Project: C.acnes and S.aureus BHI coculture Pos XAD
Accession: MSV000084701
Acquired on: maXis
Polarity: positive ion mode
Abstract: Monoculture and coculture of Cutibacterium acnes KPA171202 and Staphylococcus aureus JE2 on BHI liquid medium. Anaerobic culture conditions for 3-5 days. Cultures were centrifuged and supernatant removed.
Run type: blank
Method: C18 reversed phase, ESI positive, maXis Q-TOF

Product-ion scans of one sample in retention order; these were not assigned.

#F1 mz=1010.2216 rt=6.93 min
BEGIN PEAKS
1008.564/36
1008.223/33
1007.878/23
716.328/37
603.247/100
491.158/34
490.161/100
375.132/32
264.101/27
247.073/26
END PEAKS

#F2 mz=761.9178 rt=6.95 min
BEGIN PEAKS
490.159/67
284.164/38
264.101/40
263.072/55
247.074/77
229.118/48
219.082/39
201.122/58
200.104/41
176.038/100
END PEAKS

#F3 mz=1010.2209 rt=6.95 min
BEGIN PEAKS
1008.558/35
604.246/21
603.247/45
491.154/21
490.160/100
473.130/18
472.152/18
375.134/24
247.077/17
176.038/18
END PEAKS

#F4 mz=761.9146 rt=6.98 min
BEGIN PEAKS
506.152/47
490.158/63
284.159/38
264.097/42
263.070/50
247.075/70
229.118/53
201.123/58
200.103/55
176.037/100
END PEAKS

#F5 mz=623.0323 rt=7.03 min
BEGIN PEAKS
623.033/92
558.018/37
541.008/14
540.006/100
477.989/37
475.994/26
455.987/19
415.973/13
413.975/16
393.970/27
END PEAKS

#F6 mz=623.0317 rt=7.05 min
BEGIN PEAKS
623.033/91
558.017/38
541.009/12
540.006/100
477.987/42
475.993/27
455.986/19
415.972/12
413.975/17
393.972/21
END PEAKS

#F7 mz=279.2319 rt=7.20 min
BEGIN PEAKS
279.230/10
221.156/9
220.061/19
219.058/100
204.014/22
201.050/17
185.978/10
124.021/9
119.084/11
117.071/10
END PEAKS

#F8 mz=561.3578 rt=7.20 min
BEGIN PEAKS
561.359/100
559.337/4
518.373/5
501.161/4
355.238/3
337.121/3
333.201/3
231.023/3
168.102/4
165.066/3
END PEAKS

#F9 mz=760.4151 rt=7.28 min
BEGIN PEAKS
490.158/83
375.129/36
264.104/56
247.076/100
244.093/45
229.118/37
219.079/48
201.123/79
176.038/97
129.102/53
END PEAKS

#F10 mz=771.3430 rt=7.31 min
BEGIN PEAKS
541.252/8
442.180/42
414.188/15
330.167/9
330.102/14
329.098/54
232.099/9
231.098/100
201.122/10
102.057/9
END PEAKS

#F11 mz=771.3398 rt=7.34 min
BEGIN PEAKS
541.251/18
443.182/9
442.182/44
437.189/7
414.185/19
330.102/12
329.099/57
232.106/7
231.098/100
197.132/7
END PEAKS

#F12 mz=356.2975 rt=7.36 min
BEGIN PEAKS
179.107/19
163.081/23
151.077/32
149.064/39
147.084/24
137.064/34
133.070/100
131.053/24
119.055/78
101.044/29
END PEAKS
